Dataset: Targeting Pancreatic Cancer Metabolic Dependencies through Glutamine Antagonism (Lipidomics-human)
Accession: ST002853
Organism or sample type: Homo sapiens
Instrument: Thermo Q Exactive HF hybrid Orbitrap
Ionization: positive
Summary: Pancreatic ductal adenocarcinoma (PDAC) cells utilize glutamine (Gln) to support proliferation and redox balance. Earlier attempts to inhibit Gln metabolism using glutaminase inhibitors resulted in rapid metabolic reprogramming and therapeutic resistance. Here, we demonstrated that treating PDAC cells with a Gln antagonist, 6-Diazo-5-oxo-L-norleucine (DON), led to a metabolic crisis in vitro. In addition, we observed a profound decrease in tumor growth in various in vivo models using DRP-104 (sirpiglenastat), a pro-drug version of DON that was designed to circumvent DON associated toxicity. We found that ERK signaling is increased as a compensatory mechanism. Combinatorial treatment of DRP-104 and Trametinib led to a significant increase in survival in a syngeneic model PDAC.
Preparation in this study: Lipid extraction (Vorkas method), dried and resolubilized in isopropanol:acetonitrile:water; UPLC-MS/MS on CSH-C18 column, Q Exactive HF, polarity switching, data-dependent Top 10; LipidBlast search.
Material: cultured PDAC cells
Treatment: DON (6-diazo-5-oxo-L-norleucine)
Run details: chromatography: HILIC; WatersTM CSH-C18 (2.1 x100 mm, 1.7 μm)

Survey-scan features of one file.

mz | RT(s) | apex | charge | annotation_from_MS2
114.0666 | 9 | 7.8e6 | 1 |
96.0450 | 11 | 2.4e5 | - |
151.0966 | 13 | 2.6e5 | 1 |
128.9537 | 24 | 9.4e5 | - |
144.9823 | 87 | 3.1e6 | 1 |
74.0721 | 87 | 2.8e5 | - |
74.0972 | 90 | 6.3e5 | 1 |
102.1283 | 90 | 4.3e5 | 1 |
168.0690 | 91 | 4.4e5 | 1 |
203.2232 | 95 | 2.6e5 | - |
197.0598 | 114 | 2.4e5 | - |
234.0771 | 132 | 8.7e5 | 1 |
250.0509 | 132 | 2.5e5 | 1 |
171.1129 | 133 | 1.1e6 | 1 |
104.0711 | 133 | 4.6e5 | 1 |
213.0984 | 135 | 5.7e5 | - |
214.0909 | 135 | 3.2e5 | - |
339.2892 | 138 | 2.2e6 | 1 | C21H40O4 [M+H-H2O]+
311.2578 | 138 | 5.2e5 | 1 |
313.2733 | 138 | 4.7e5 | 1 |
605.5502 | 138 | 3.0e5 | 1 |
627.5341 | 138 | 2.6e5 | 1 |
184.0733 | 140 | 1.1e6 | - | C5H15NO4P+
577.5184 | 140 | 3.7e5 | 1 |
603.5339 | 140 | 3.5e5 | 1 |
575.5024 | 140 | 2.4e5 | 1 |
538.5187 | 143 | 8.6e5 | 1 |
129.0544 | 143 | 6.4e5 | - |
566.5497 | 143 | 5.3e5 | 1 |
720.5893 | 145 | 1.9e6 | - | PC O-32:0, C40H82NO7P [M+H]+
654.3309 | 145 | 6.1e5 | 1 |
663.4531 | 145 | 3.4e5 | 1 |
637.3045 | 145 | 3.0e5 | 1 |
746.6049 | 147 | 4.3e6 | - |
770.6049 | 147 | 4.1e5 | - |
371.1839 | 147 | 3.8e5 | - |
796.6197 | 147 | 3.0e5 | 1 |
809.5870 | 147 | 2.7e5 | - |
440.3153 | 148 | 7.9e5 | 1 |
241.1797 | 148 | 6.1e5 | 1 |
768.5887 | 148 | 4.9e5 | 1 |
437.4096 | 148 | 3.6e5 | 1 |
810.5997 | 148 | 3.1e5 | 1 |
440.4095 | 148 | 2.6e5 | 1 |
774.6000 | 148 | 2.5e5 | - |
409.3785 | 148 | 2.4e5 | 1 |
371.3154 | 150 | 5.9e7 | 1 |
388.3418 | 150 | 8.0e6 | 1 |
259.1903 | 150 | 2.8e6 | 1 |
416.3729 | 150 | 2.0e6 | 1 |
391.2838 | 150 | 1.1e6 | 1 |
111.0444 | 150 | 9.2e5 | - |
721.5931 | 150 | 8.8e5 | 1 |
746.5696 | 150 | 7.4e5 | 1 |
814.6308 | 150 | 6.8e5 | 1 |
716.5579 | 150 | 6.8e5 | - |
718.5380 | 150 | 5.5e5 | 1 |
756.5535 | 150 | 4.9e5 | - |
772.5847 | 150 | 4.6e5 | 1 |
504.3368 | 150 | 4.4e5 | 1 |
774.6363 | 150 | 4.4e5 | 1 |
121.4449 | 150 | 3.3e5 | - |
121.4896 | 150 | 3.3e5 | - |
792.5892 | 150 | 3.0e5 | - |
77.7497 | 150 | 2.7e5 | - |
732.5534 | 152 | 2.1e7 | 1 |
760.5843 | 152 | 2.0e7 | 1 | PC 34:1, C42H82NO8P [M+H]+
758.5691 | 152 | 1.4e7 | 1 |
786.6001 | 152 | 1.3e7 | 1 | PC 36:2, C44H84NO8P [M+H]+
718.5739 | 152 | 7.5e6 | 1 | PC O-32:1, C40H80NO7P [M+H]+
706.5376 | 152 | 4.4e6 | 1 | PC 30:0, C38H76NO8P [M+H]+
366.3729 | 152 | 4.2e6 | 1 |
704.5218 | 152 | 3.6e6 | 1 |
730.5375 | 152 | 3.0e6 | 1 |
692.5581 | 152 | 2.3e6 | 1 | PC O-30:0, C38H78NO7P [M+H]+
362.3414 | 152 | 2.2e6 | 1 | C24H44NO+
747.6084 | 152 | 1.9e6 | 1 |
101.0602 | 152 | 1.8e6 | 1 |
129.0546 | 152 | 1.8e6 | 1 |
364.3570 | 152 | 1.7e6 | 1 |
354.3364 | 152 | 1.7e6 | 1 |
744.5891 | 152 | 1.6e6 | 1 |
784.5842 | 152 | 1.6e6 | 1 |
83.0498 | 152 | 1.0e6 | - |
772.6199 | 152 | 8.6e5 | 1 |
147.0651 | 152 | 8.5e5 | - |
105.0702 | 152 | 6.7e5 | - |
744.5531 | 152 | 6.6e5 | 1 |
794.6047 | 152 | 6.3e5 | 1 |
347.2479 | 152 | 6.2e5 | 1 |
690.5423 | 152 | 5.7e5 | 1 |
808.5833 | 152 | 5.1e5 | - |
716.5218 | 152 | 4.9e5 | - |
397.3784 | 152 | 4.0e5 | 1 |
489.2265 | 152 | 3.2e5 | - |
812.6153 | 152 | 2.6e5 | 1 |
742.5732 | 152 | 2.3e5 | 1 |
338.3414 | 154 | 1.3e7 | 1 |
184.0733 | 154 | 3.0e6 | 1 | C5H15NO4P+
452.3213 | 154 | 1.8e6 | 1 |
